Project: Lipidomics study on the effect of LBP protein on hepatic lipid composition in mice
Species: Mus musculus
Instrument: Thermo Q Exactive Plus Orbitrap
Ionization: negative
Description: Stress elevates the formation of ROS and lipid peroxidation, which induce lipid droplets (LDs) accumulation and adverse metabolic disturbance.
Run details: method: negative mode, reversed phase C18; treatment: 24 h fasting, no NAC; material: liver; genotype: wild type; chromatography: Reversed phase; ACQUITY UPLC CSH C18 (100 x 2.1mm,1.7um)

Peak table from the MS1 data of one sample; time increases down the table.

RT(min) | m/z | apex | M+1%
14.88 | 985.7978 | 6.1e4 | -
14.95 | 1417.9169 | 1.0e5 | 76
14.95 | 1520.9641 | 7.0e4 | 93
14.98 | 1395.9336 | 5.9e5 | 89
14.98 | 1493.9467 | 2.2e5 | 105
14.98 | 299.9189 | 1.7e5 | -
14.98 | 1561.9323 | 7.1e4 | 86
14.98 | 1500.9914 | 6.4e4 | -
15.00 | 1443.9319 | 8.4e5 | 94
15.00 | 1511.9192 | 2.2e5 | 86
15.00 | 1579.9064 | 6.9e4 | 101
15.02 | 355.4874 | 8.3e4 | 40
15.02 | 355.7384 | 7.2e4 | -
15.07 | 710.6667 | 2.0e5 | 62
15.07 | 710.4712 | 1.6e5 | 102
15.09 | 361.9908 | 5.3e5 | 40
15.09 | 362.2417 | 4.7e5 | -
15.09 | 680.6565 | 4.4e5 | 53
15.09 | 1447.7498 | 2.9e5 | 82
15.09 | 362.0054 | 1.8e5 | 47
15.09 | 362.2561 | 1.7e5 | -
15.09 | 1447.6915 | 1.0e5 | 235
15.09 | 818.7254 | 8.3e4 | -
15.09 | 1448.2404 | 8.2e4 | 91
15.09 | 805.6243 | 7.1e4 | 64
15.09 | 362.7434 | 7.1e4 | -
15.09 | 481.3324 | 6.0e4 | -
15.09 | 735.4794 | 5.8e4 | 76
15.12 | 1485.9156 | 1.0e5 | 86
15.14 | 1547.8895 | 6.8e4 | 66
15.16 | 1531.9193 | 5.8e4 | 97
15.18 | 844.7405 | 7.2e5 | 55
15.18 | 736.4859 | 1.9e5 | 69
15.18 | 491.3594 | 9.2e4 | 51
15.21 | 241.1442 | 6.2e4 | -
15.21 | 335.0512 | 5.8e4 | -
15.21 | 215.0202 | 5.7e4 | -
15.23 | 1497.9762 | 5.6e5 | 91
15.25 | 1409.9470 | 7.5e4 | 90
15.28 | 1049.8034 | 9.7e4 | 50
15.30 | 1435.9663 | 3.2e5 | 85
15.30 | 301.2178 | 9.3e4 | -
15.30 | 1523.9917 | 7.3e4 | 100
15.30 | 1605.9176 | 6.9e4 | 90
15.33 | 1499.9912 | 3.6e5 | -
15.33 | 1537.9355 | 2.5e5 | 89
15.33 | 737.4905 | 7.5e4 | -
15.40 | 1075.8200 | 1.2e5 | 81
15.40 | 724.6824 | 6.3e4 | -
15.42 | 1397.9489 | 4.2e5 | 83
15.42 | 1446.9514 | 3.5e5 | -
15.42 | 1500.9982 | 3.0e5 | -
15.42 | 214.9972 | 6.7e4 | -
15.44 | 1539.9485 | 1.7e5 | 86
15.44 | 1149.8401 | 1.3e5 | 132
15.47 | 1450.1931 | 1.3e5 | 82
15.47 | 1487.9277 | 7.9e4 | 72
15.49 | 362.4945 | 2.5e5 | 39
15.49 | 362.7455 | 2.1e5 | -
15.49 | 1449.7644 | 1.3e5 | 71
15.49 | 362.5091 | 9.2e4 | 46
15.49 | 362.7599 | 8.2e4 | -
15.49 | 1161.8363 | 6.1e4 | 135
15.51 | 1162.8467 | 2.4e5 | 111
15.51 | 1174.8482 | 1.2e5 | 132
15.54 | 1187.8539 | 4.5e5 | 144
15.54 | 301.2225 | 1.3e5 | -
15.54 | 1200.8623 | 1.2e5 | 163
15.54 | 711.4793 | 1.0e5 | 63
15.54 | 1186.8442 | 9.0e4 | 125
15.56 | 215.0204 | 5.8e4 | -
15.58 | 737.4946 | 4.3e5 | 84
15.58 | 723.9812 | 3.1e5 | -
15.58 | 1411.9665 | 6.5e4 | 92
15.61 | 1502.0069 | 2.1e5 | 86
15.61 | 1200.3557 | 7.7e4 | -
15.63 | 820.7408 | 3.9e5 | 53
15.65 | 846.7563 | 2.6e5 | 69
15.65 | 1437.9788 | 1.9e5 | 72
15.68 | 266.1513 | 7.2e4 | -
15.70 | 1463.9991 | 1.9e5 | 84
15.73 | 215.0209 | 6.5e4 | -
15.75 | 1175.8529 | 2.7e5 | 97
15.75 | 1077.8340 | 1.4e5 | 65
15.75 | 1175.3483 | 1.0e5 | -
15.75 | 872.7717 | 9.9e4 | 48
15.77 | 1051.8193 | 2.2e5 | 66
15.79 | 1541.9586 | 7.8e4 | 61
15.82 | 1399.9643 | 3.7e5 | 76
15.82 | 1428.9907 | 2.7e5 | 27
15.82 | 1189.3632 | 2.6e5 | -
15.82 | 1201.3644 | 9.8e4 | 167
15.82 | 363.2495 | 6.7e4 | -
15.84 | 1103.8510 | 1.9e5 | 74
15.86 | 1504.0242 | 1.6e5 | 77
15.89 | 724.4860 | 7.1e5 | -
15.89 | 738.5029 | 5.6e5 | 84
15.89 | 723.4788 | 4.1e5 | 98
15.89 | 712.4867 | 2.8e5 | 92
15.89 | 1178.3707 | 2.0e5 | 84
15.89 | 1151.8545 | 1.8e5 | 90
15.89 | 301.2243 | 9.9e4 | -
15.89 | 1162.8476 | 9.9e4 | 197
15.89 | 711.4788 | 7.5e4 | -
15.89 | 822.7564 | 6.5e4 | -
15.89 | 751.5104 | 5.9e4 | 83
15.91 | 848.7717 | 7.2e4 | -
15.96 | 362.8753 | 3.7e5 | 26
15.96 | 1177.3641 | 2.7e5 | 80
15.96 | 1203.3798 | 1.3e5 | 75
15.96 | 1175.3484 | 1.1e5 | -
15.96 | 245.9834 | 6.9e4 | -
15.96 | 947.7356 | 6.5e4 | -
15.98 | 232.9309 | 5.1e5 | -
15.98 | 390.8702 | 4.7e5 | 26
15.98 | 229.9369 | 2.5e5 | -
15.98 | 233.9296 | 1.4e5 | -
15.98 | 1188.3577 | 9.4e4 | 208
15.98 | 201.0763 | 7.2e4 | -
16.00 | 1119.9052 | 1.2e5 | 49
16.00 | 221.9024 | 1.0e5 | -
16.00 | 849.6979 | 7.1e4 | -
16.03 | 1466.0120 | 7.7e4 | 111
16.03 | 1093.8904 | 7.3e4 | 68
16.07 | 248.9217 | 1.0e5 | -
16.10 | 1401.9797 | 5.7e5 | 85
16.10 | 848.7715 | 1.4e5 | -
16.12 | 404.9221 | 7.9e4 | 29
16.12 | 874.7880 | 6.1e4 | -
16.14 | 1079.8509 | 3.6e5 | 67
16.14 | 1179.3788 | 1.5e5 | -
16.14 | 1191.8823 | 1.3e5 | 73
16.14 | 233.9355 | 1.0e5 | -
16.14 | 1105.8653 | 1.0e5 | 60
16.14 | 1179.8819 | 9.9e4 | -
16.17 | 1456.0169 | 2.9e5 | 38
16.17 | 1482.0326 | 1.1e5 | -
16.17 | 315.2538 | 6.6e4 | -
16.17 | 1506.0335 | 5.8e4 | 54
16.19 | 952.8347 | 2.4e5 | 67
16.19 | 900.8023 | 6.5e4 | 70
16.21 | 926.8194 | 8.2e4 | 65
16.21 | 901.7326 | 7.0e4 | -
16.26 | 723.4787 | 4.9e5 | 86
16.26 | 724.9883 | 4.7e5 | -
16.26 | 726.5007 | 3.8e5 | 66
16.26 | 713.4946 | 3.4e5 | 83
16.26 | 739.5094 | 2.2e5 | 59
16.26 | 925.7514 | 1.9e5 | 62
16.26 | 700.4868 | 1.4e5 | 82
16.26 | 1164.3572 | 1.0e5 | 155
16.26 | 711.9803 | 6.6e4 | -
16.26 | 710.4711 | 6.2e4 | -
16.31 | 1002.8511 | 1.5e5 | 78
16.31 | 387.1145 | 9.4e4 | -
16.33 | 1095.9061 | 2.9e5 | 76
16.33 | 1121.9214 | 1.7e5 | 75
16.33 | 1176.8616 | 6.5e4 | 101
16.35 | 1069.8902 | 3.0e5 | 72
16.35 | 701.4934 | 1.2e5 | 72
16.38 | 1403.9947 | 5.0e5 | 80
16.38 | 972.8620 | 6.2e4 | -
16.40 | 1430.0083 | 3.3e5 | 62
16.40 | 1469.9473 | 6.8e4 | 105
16.42 | 978.8491 | 1.5e5 | 58
16.42 | 1190.3710 | 6.8e4 | -
16.45 | 1457.0289 | 1.5e5 | 50
16.45 | 714.5035 | 1.4e5 | 32
16.45 | 1191.8830 | 7.8e4 | 88
16.45 | 1180.3854 | 7.3e4 | 96
16.45 | 1167.8825 | 6.4e4 | 107
16.47 | 766.5398 | 6.2e5 | 52
16.47 | 762.5082 | 3.1e5 | -
16.47 | 742.5401 | 1.7e5 | 42
16.47 | 885.5505 | 1.6e5 | 55
16.47 | 791.5433 | 1.3e5 | 31
16.47 | 851.5643 | 1.3e5 | -
16.47 | 1107.8808 | 9.6e4 | 96
16.47 | 857.5185 | 8.7e4 | 42
16.47 | 831.6603 | 8.5e4 | 55
16.47 | 859.6907 | 8.2e4 | -
16.47 | 857.6757 | 7.9e4 | 65
16.47 | 1155.3807 | 7.7e4 | -
16.47 | 878.5920 | 5.8e4 | -
16.49 | 902.8193 | 1.3e5 | 70
16.49 | 1471.9602 | 9.5e4 | -
16.51 | 1083.9061 | 1.2e5 | -
16.51 | 316.9476 | 1.1e5 | -
16.51 | 1109.9240 | 6.5e4 | -
16.54 | 928.8350 | 4.1e5 | 68
16.59 | 927.7674 | 1.1e5 | 69
16.59 | 901.7515 | 9.2e4 | -
16.66 | 1123.9373 | 3.0e5 | 70
16.66 | 916.8345 | 7.0e4 | 84
16.68 | 1097.9217 | 5.0e5 | 76
16.68 | 1004.8667 | 2.1e5 | 77
16.71 | 942.8506 | 3.2e5 | 67
16.71 | 216.0061 | 7.5e4 | -
16.78 | 946.8375 | 1.1e5 | 63
16.78 | 980.8667 | 8.5e4 | 75
16.78 | 1471.9597 | 7.6e4 | -
16.80 | 904.8349 | 6.3e5 | 65
16.80 | 1111.9378 | 1.0e5 | 81
16.80 | 384.9353 | 6.8e4 | -
16.80 | 276.0520 | 5.9e4 | -
16.80 | 1469.9474 | 5.7e4 | -
16.85 | 723.9810 | 2.1e5 | -
16.85 | 377.2728 | 1.3e5 | -
16.85 | 254.1244 | 6.8e4 | -
16.87 | 299.0987 | 1.6e5 | -
16.87 | 242.1759 | 1.4e5 | -
16.87 | 345.1042 | 6.3e4 | -
16.87 | 405.2677 | 5.8e4 | -
16.87 | 338.1972 | 5.8e4 | -
16.90 | 256.9549 | 6.9e4 | -
16.94 | 918.8505 | 3.7e5 | 63
16.94 | 1125.9526 | 2.4e5 | 66
16.94 | 1324.1576 | 9.1e4 | 87
16.97 | 944.8661 | 2.4e5 | 78
16.99 | 1473.9774 | 8.4e4 | -
16.99 | 886.5548 | 6.6e4 | 36
17.06 | 276.0521 | 6.2e4 | -
17.08 | 958.8821 | 7.3e5 | 70
17.08 | 316.9477 | 2.1e5 | -
17.08 | 384.9353 | 9.4e4 | -
17.08 | 452.9227 | 7.2e4 | -
17.08 | 948.8525 | 7.0e4 | -
17.11 | 1487.1686 | 1.5e5 | -
17.16 | 248.9611 | 2.9e5 | -
17.16 | 361.1633 | 1.3e5 | 24
17.16 | 221.1544 | 8.9e4 | -
17.16 | 257.0514 | 8.4e4 | -
17.16 | 344.1352 | 6.4e4 | -
17.18 | 1322.1410 | 9.1e4 | 85
17.20 | 946.8816 | 1.2e5 | 69
17.23 | 333.1352 | 6.6e4 | -
17.25 | 216.0061 | 6.9e4 | -
17.30 | 1469.9474 | 6.4e4 | -
17.32 | 960.8975 | 1.9e5 | 84
17.32 | 834.5285 | 7.4e4 | -
17.35 | 919.7112 | 6.9e4 | 75
17.35 | 306.9191 | 6.0e4 | -
17.37 | 1554.2278 | 1.2e5 | 107
17.39 | 214.7829 | 6.6e4 | -
17.42 | 1390.2038 | 7.7e4 | 121
17.47 | 243.9529 | 1.1e5 | -
17.54 | 294.9500 | 8.1e4 | -
17.80 | 212.9105 | 1.3e5 | -
17.84 | 694.6357 | 9.8e4 | -
17.94 | 802.5612 | 4.2e5 | 44
17.94 | 790.5400 | 2.9e5 | -
17.94 | 804.5754 | 2.7e5 | 43
17.94 | 830.5923 | 2.5e5 | 36
17.94 | 764.5231 | 2.1e5 | 41
17.94 | 854.5923 | 2.1e5 | 51
17.94 | 714.5087 | 1.7e5 | 42
17.94 | 692.6203 | 1.6e5 | -
17.94 | 878.5923 | 1.1e5 | 52
17.94 | 828.5740 | 1.1e5 | 43
17.94 | 666.6048 | 9.3e4 | 48
17.94 | 739.5123 | 8.9e4 | -
17.94 | 740.5235 | 8.9e4 | -
17.96 | 208.8483 | 6.4e4 | -
18.06 | 1258.1249 | 1.5e5 | 92
18.10 | 210.8484 | 1.0e5 | -
18.10 | 214.8511 | 6.1e4 | -
18.15 | 216.0061 | 7.4e4 | -
18.24 | 1326.1871 | 1.3e5 | 113
18.27 | 311.2016 | 1.5e5 | -
18.27 | 1350.1881 | 6.2e4 | -
18.36 | 350.1253 | 5.8e4 | -
18.41 | 496.1026 | 1.2e5 | -
18.41 | 266.1513 | 9.2e4 | -
18.52 | 344.8850 | 1.7e5 | 13
18.57 | 693.6237 | 5.7e4 | -
18.76 | 495.1086 | 8.4e4 | -
18.76 | 243.7549 | 7.0e4 | -
18.83 | 241.7576 | 1.0e5 | -
18.85 | 299.9189 | 4.0e5 | -
18.88 | 493.1117 | 9.4e4 | -
18.97 | 248.9217 | 7.2e4 | -
18.97 | 267.1965 | 5.7e4 | -
19.04 | 345.9088 | 6.0e4 | 34
19.04 | 221.9023 | 6.0e4 | -
19.06 | 265.1478 | 6.8e5 | -
19.06 | 201.8016 | 3.7e5 | -
19.06 | 346.8819 | 1.9e5 | 13
19.06 | 321.8139 | 1.2e5 | -
19.06 | 319.8169 | 1.1e5 | -
19.06 | 379.2684 | 7.6e4 | -
19.08 | 239.7601 | 6.2e4 | -
19.11 | 258.8187 | 7.5e4 | -
19.11 | 253.8265 | 6.2e4 | -
19.20 | 207.8364 | 7.7e4 | -
19.22 | 259.8158 | 3.7e5 | -
19.22 | 221.8420 | 2.2e5 | -
19.22 | 216.0061 | 8.1e4 | -
19.22 | 348.8788 | 6.5e4 | -
19.25 | 255.8220 | 1.0e6 | -
19.25 | 219.8450 | 3.2e5 | -
19.25 | 301.8629 | 2.2e5 | 8
19.25 | 207.1385 | 1.2e5 | -
19.25 | 256.8217 | 8.3e4 | -
19.25 | 261.7750 | 6.2e4 | -
19.27 | 299.8659 | 6.7e5 | -
19.27 | 297.8690 | 6.7e5 | -
19.27 | 263.8893 | 8.4e4 | -
19.27 | 261.8127 | 6.4e4 | -
19.27 | 539.7869 | 5.9e4 | -
19.30 | 207.0659 | 8.3e4 | -
19.34 | 211.1335 | 6.4e4 | -
19.36 | 494.1059 | 3.5e5 | -
19.36 | 492.1091 | 3.3e5 | -
19.43 | 261.8923 | 1.1e5 | -
19.46 | 399.9271 | 7.8e4 | -
19.48 | 205.8392 | 6.7e4 | -
19.50 | 325.2172 | 8.9e4 | -
19.55 | 359.8761 | 8.2e4 | -
19.64 | 212.8494 | 1.4e5 | -
19.66 | 553.8394 | 8.6e4 | -
19.78 | 401.9242 | 6.5e4 | -
19.92 | 216.0061 | 7.3e4 | -
20.04 | 307.8978 | 5.9e4 | -
20.06 | 206.8503 | 7.2e4 | -
20.09 | 209.8493 | 8.6e4 | -
20.25 | 316.9091 | 7.6e4 | -
20.30 | 214.9997 | 6.3e4 | -
20.32 | 208.0645 | 4.6e5 | 8
20.32 | 357.8785 | 1.6e5 | -
20.32 | 391.8708 | 8.8e4 | 28
20.32 | 282.9176 | 7.1e4 | -
20.34 | 554.8406 | 7.3e4 | -
20.34 | 314.9072 | 6.8e4 | -
20.37 | 425.8652 | 7.7e4 | -
20.42 | 294.9501 | 1.3e5 | -
20.42 | 493.8526 | 5.9e4 | -
20.44 | 367.9064 | 4.8e5 | 16
20.44 | 306.9190 | 7.5e4 | -
20.46 | 204.9399 | 2.1e5 | -
20.46 | 201.9403 | 1.3e5 | -
20.46 | 206.9420 | 9.8e4 | -
20.46 | 203.9405 | 9.3e4 | -
20.46 | 222.8777 | 7.2e4 | -
20.46 | 238.9316 | 7.2e4 | -
20.46 | 200.9396 | 6.4e4 | -
20.46 | 236.9300 | 6.1e4 | -
20.49 | 435.8939 | 2.2e5 | 19
20.49 | 503.8814 | 1.9e5 | 21
20.49 | 202.9392 | 1.6e5 | -
20.49 | 387.1145 | 1.3e5 | 17
20.49 | 571.8693 | 1.2e5 | 19
20.49 | 374.9064 | 5.9e4 | -
20.51 | 1124.3763 | 8.8e4 | 37
20.54 | 510.8814 | 9.2e4 | -
20.54 | 1122.3790 | 7.6e4 | 31
20.56 | 639.8570 | 9.4e4 | 24
20.56 | 578.8697 | 8.8e4 | -
20.56 | 442.8940 | 8.2e4 | -
20.56 | 707.8442 | 8.1e4 | -
20.60 | 412.8521 | 9.1e4 | 32
20.60 | 646.8570 | 8.4e4 | -
20.63 | 714.8438 | 6.8e4 | -
20.65 | 394.8905 | 1.3e5 | -
20.65 | 810.5297 | 1.0e5 | 57
20.67 | 316.9477 | 8.6e5 | 6
20.67 | 248.9607 | 7.3e5 | 5
20.67 | 384.9353 | 6.9e5 | 8
20.67 | 860.8482 | 1.7e5 | 13
20.67 | 363.8758 | 8.3e4 | -
20.70 | 452.9228 | 7.7e5 | 8
20.70 | 520.9101 | 7.4e5 | 10
20.70 | 588.8982 | 7.4e5 | 11
20.70 | 656.8858 | 4.9e5 | 12
20.70 | 724.8730 | 3.8e5 | 14
20.70 | 792.8607 | 2.8e5 | 15
20.70 | 400.9091 | 9.0e4 | -
20.70 | 996.8244 | 6.5e4 | -
20.72 | 672.8597 | 1.6e5 | -
20.75 | 928.8368 | 1.2e5 | 15
20.77 | 604.8724 | 2.0e5 | 10
20.77 | 536.8841 | 1.8e5 | -
20.77 | 468.8966 | 1.4e5 | -
20.77 | 740.8472 | 1.4e5 | -
20.77 | 808.8349 | 1.2e5 | 21
20.77 | 876.8225 | 8.5e4 | -
20.82 | 766.5399 | 9.8e5 | 47
20.82 | 804.5756 | 7.2e5 | 42
20.82 | 830.5927 | 6.2e5 | 52
20.82 | 826.5614 | 6.1e5 | 53
20.82 | 692.6204 | 5.1e5 | 46
20.82 | 854.5924 | 4.5e5 | 50
20.82 | 762.5083 | 4.4e5 | 48
20.82 | 206.9722 | 4.1e5 | -
20.82 | 790.5400 | 3.6e5 | 65
20.82 | 742.5397 | 3.1e5 | -
20.82 | 694.6353 | 2.9e5 | 48
20.82 | 233.9300 | 2.6e5 | -
20.82 | 714.5085 | 2.4e5 | -
20.82 | 738.5083 | 2.3e5 | 48
20.82 | 666.6049 | 2.3e5 | -
